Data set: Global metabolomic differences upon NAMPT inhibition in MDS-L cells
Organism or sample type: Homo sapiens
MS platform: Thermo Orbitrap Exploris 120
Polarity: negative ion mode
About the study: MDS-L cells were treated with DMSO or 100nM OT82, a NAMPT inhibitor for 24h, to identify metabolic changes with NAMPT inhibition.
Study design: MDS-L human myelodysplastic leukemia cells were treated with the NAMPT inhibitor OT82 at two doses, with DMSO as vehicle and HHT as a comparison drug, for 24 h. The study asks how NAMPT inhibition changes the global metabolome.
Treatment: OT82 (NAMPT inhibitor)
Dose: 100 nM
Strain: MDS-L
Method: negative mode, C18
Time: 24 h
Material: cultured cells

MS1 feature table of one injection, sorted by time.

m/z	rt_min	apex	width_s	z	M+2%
175.076	2.01	1.1e5	4	-	-
524.299	2.01	8.3e4	2	-	-
105.955	2.01	6.6e4	11	-	-
208.106	2.01	6.3e4	11	-	-
225.113	2.01	5.2e4	5	-	-
321.211	2.02	2.7e5	2	-	-
425.258	2.02	2.5e5	2	-	-
305.082	2.02	1.2e5	2	-	-
503.108	2.02	6.4e4	10	-	-
243.087	2.02	6.0e4	4	-	-
173.082	2.02	5.7e4	14	-	-
295.155	2.02	5.3e4	2	-	-
433.151	2.02	5.2e4	3	-	-
163.076	2.02	3.9e5	3	1	-
212.835	2.02	2.4e5	7	-	-
351.221	2.02	1.3e5	1	-	-
402.270	2.02	6.4e4	11	-	-
461.239	2.02	6.4e4	2	-	-
289.166	2.02	5.5e4	4	-	-
145.051	2.02	4.6e4	4	-	-
193.062	2.02	4.5e4	2	-	-
405.249	2.02	4.5e4	2	-	-
267.160	2.02	4.3e4	2	-	-
872.695	2.02	4.0e4	4	-	-
371.226	2.03	7.2e4	17	-	-
463.766	2.03	7.0e4	4	-	-
404.156	2.03	6.7e4	5	-	-
329.197	2.03	6.5e4	6	-	-
345.228	2.03	5.3e4	7	-	-
271.155	2.03	5.3e4	4	-	-
762.584	2.03	5.0e4	5	-	-
136.863	2.03	1.9e5	2	-	-
180.957	2.03	1.4e5	9	-	-
395.247	2.03	1.2e5	2	-	-
236.879	2.03	9.2e4	7	-	-
457.245	2.03	9.0e4	8	-	-
191.071	2.03	7.4e4	5	-	-
372.138	2.03	4.8e4	2	-	-
183.103	2.03	4.5e4	11	-	-
147.947	2.04	4.0e5	10	-	-
208.062	2.04	3.2e5	2	-	-
422.328	2.04	2.3e5	12	-	-
149.945	2.04	1.7e5	12	-	-
325.166	2.04	8.9e4	5	-	-
169.123	2.04	5.2e4	5	-	-
330.292	2.04	5.2e4	2	-	-
418.172	2.04	4.6e4	5	-	-
112.923	2.04	3.6e4	2	-	-
125.899	2.04	2.4e5	13	-	-
329.233	2.04	2.4e5	2	-	-
804.576	2.04	1.3e5	12	-	-
177.056	2.04	1.1e5	3	-	-
227.794	2.04	8.5e4	9	-	-
118.970	2.04	7.5e4	15	-	-
269.176	2.04	7.1e4	4	-	-
439.273	2.04	6.8e4	1	-	-
444.198	2.04	5.3e4	2	-	-
404.267	2.04	4.2e4	5	-	-
245.845	2.05	1.3e5	7	-	-
759.566	2.05	8.0e4	10	-	-
790.554	2.05	7.7e4	8	-	-
483.261	2.05	7.2e4	11	-	-
403.271	2.05	6.8e4	2	-	-
459.260	2.05	5.4e4	5	-	-
273.171	2.05	5.0e4	2	-	-
827.564	2.05	4.1e4	3	-	-
136.967	2.05	4.1e4	5	-	-
478.294	2.05	2.6e5	2	-	-
229.181	2.05	2.5e5	3	-	-
297.047	2.05	1.2e5	2	-	-
866.592	2.05	1.1e5	9	-	-
452.365	2.05	1.1e5	12	-	-
116.934	2.05	1.0e5	13	-	-
899.505	2.05	6.7e4	2	-	-
182.955	2.05	6.6e4	10	-	-
782.497	2.05	6.5e4	11	-	-
419.229	2.05	6.0e4	6	-	-
817.580	2.05	5.7e4	6	-	-
802.560	2.05	5.6e4	4	-	-
411.202	2.05	5.2e4	2	-	-
432.188	2.05	4.8e4	2	-	-
158.871	2.05	4.2e4	3	-	-
215.051	2.05	1.9e5	3	-	-
841.580	2.05	1.4e5	10	-	-
103.957	2.05	1.4e5	8	-	-
359.262	2.05	9.5e4	16	-	-
211.127	2.05	9.3e4	16	-	-
249.841	2.05	6.1e4	6	-	-
381.115	2.05	5.4e4	2	-	-
499.126	2.05	5.2e4	3	-	-
293.175	2.06	3.6e5	2	1	-
305.176	2.06	3.2e5	2	1	-
437.347	2.06	2.2e5	14	-	-
114.936	2.06	1.8e5	15	-	-
409.262	2.06	8.2e4	2	-	-
327.218	2.06	7.3e4	13	-	-
733.550	2.06	6.6e4	7	-	-
219.103	2.06	6.5e4	4	-	-
492.346	2.06	6.5e4	4	-	-
89.941	2.06	5.0e4	4	-	-
199.098	2.06	4.9e4	4	-	-
482.255	2.06	2.1e5	6	-	-
238.877	2.06	7.8e4	7	-	-
833.518	2.06	7.6e4	10	-	-
339.181	2.06	7.1e4	5	-	-
285.171	2.06	6.3e4	8	-	-
479.297	2.06	5.9e4	2	-	-
312.823	2.06	4.7e4	4	-	-
435.234	2.06	3.8e4	2	-	-
117.056	2.06	3.6e4	1	-	-
819.595	2.07	2.0e5	12	-	-
247.843	2.07	1.5e5	7	-	-
332.174	2.07	1.3e5	4	2	-
761.582	2.07	1.2e5	12	-	-
787.532	2.07	1.0e5	11	-	-
205.087	2.07	8.5e4	3	-	-
271.192	2.07	7.7e4	4	-	-
774.528	2.07	6.9e4	7	-	-
165.092	2.07	6.2e4	2	-	-
299.186	2.07	5.6e4	5	-	-
177.092	2.07	1.5e5	4	-	-
287.223	2.07	8.7e4	5	-	-
459.139	2.07	6.9e4	1	-	-
86.025	2.07	5.7e4	5	-	-
179.071	2.07	5.4e4	2	-	-
395.239	2.07	5.0e4	5	-	-
157.872	2.07	4.3e4	2	-	-
405.213	2.07	4.2e4	2	-	-
189.092	2.08	2.0e5	4	-	-
193.087	2.08	1.9e5	2	-	-
166.051	2.08	1.6e5	4	-	-
412.299	2.08	1.2e5	13	-	-
482.756	2.08	1.2e5	6	-	-
387.286	2.08	6.8e4	2	-	-
462.257	2.08	3.3e5	2	2	-
786.529	2.08	2.0e5	11	-	-
237.150	2.08	8.0e4	2	-	-
863.565	2.08	7.8e4	8	-	-
871.691	2.08	7.7e4	12	-	-
185.155	2.08	6.7e4	6	-	-
148.907	2.08	6.6e4	8	-	-
688.492	2.08	5.3e4	4	-	-
433.344	2.08	5.1e4	3	-	-
760.513	2.09	3.8e5	11	1	-
810.529	2.09	2.7e5	10	1	-
229.145	2.09	2.4e5	2	-	-
158.127	2.09	1.7e5	2	-	-
426.187	2.09	1.2e5	7	-	-
842.590	2.09	1.1e5	10	-	-
826.560	2.09	9.9e4	13	-	-
156.912	2.09	9.8e4	11	-	-
805.579	2.09	8.5e4	9	-	-
808.513	2.09	7.9e4	10	-	-
357.228	2.09	7.7e4	6	-	-
714.508	2.09	6.2e4	5	-	-
446.203	2.09	4.5e4	3	-	-
167.071	2.09	4.0e4	1	-	-
224.028	2.09	2.6e5	2	-	-
311.117	2.09	2.0e5	14	-	-
909.550	2.09	1.2e5	10	-	-
445.186	2.09	1.2e5	1	-	-
197.118	2.09	7.8e4	1	-	-
867.595	2.09	6.8e4	6	-	-
371.084	2.09	6.2e4	2	-	-
758.498	2.09	5.7e4	3	-	-
395.131	2.09	4.5e4	2	-	-
359.244	2.09	3.5e4	1	-	-
283.191	2.10	2.4e5	2	-	-
778.560	2.10	1.6e5	11	-	-
377.200	2.10	1.4e5	1	-	-
478.390	2.10	1.4e5	10	-	-
764.545	2.10	1.0e5	4	-	-
212.075	2.10	1.0e5	2	-	-
883.534	2.10	8.8e4	5	-	-
99.009	2.10	8.5e4	4	-	-
387.239	2.10	6.8e4	3	-	-
118.016	2.10	6.4e4	16	-	-
469.168	2.10	6.3e4	2	-	-
834.529	2.10	3.9e5	12	-	-
789.548	2.10	3.5e5	12	-	-
812.545	2.10	2.3e5	12	1	-
134.866	2.10	2.1e5	15	-	-
816.576	2.10	1.2e5	8	-	-
844.607	2.10	1.1e5	13	1	-
868.607	2.10	9.5e4	11	-	-
641.091	2.10	8.0e4	21	-	-
136.991	2.10	6.9e4	1	-	-
444.199	2.10	6.2e4	8	-	-
418.271	2.10	6.0e4	3	-	-
241.145	2.10	6.0e4	2	-	-
724.520	2.10	5.1e4	4	-	-
330.292	2.10	5.0e4	2	-	-
594.376	2.10	4.1e4	1	-	-
840.576	2.10	3.0e5	11	-	-
836.544	2.10	2.7e5	11	1	-
838.561	2.10	1.9e5	10	-	-
720.498	2.10	1.8e5	9	-	-
347.094	2.10	1.1e5	15	-	-
384.175	2.10	7.4e4	9	-	-
528.273	2.10	7.1e4	4	-	-
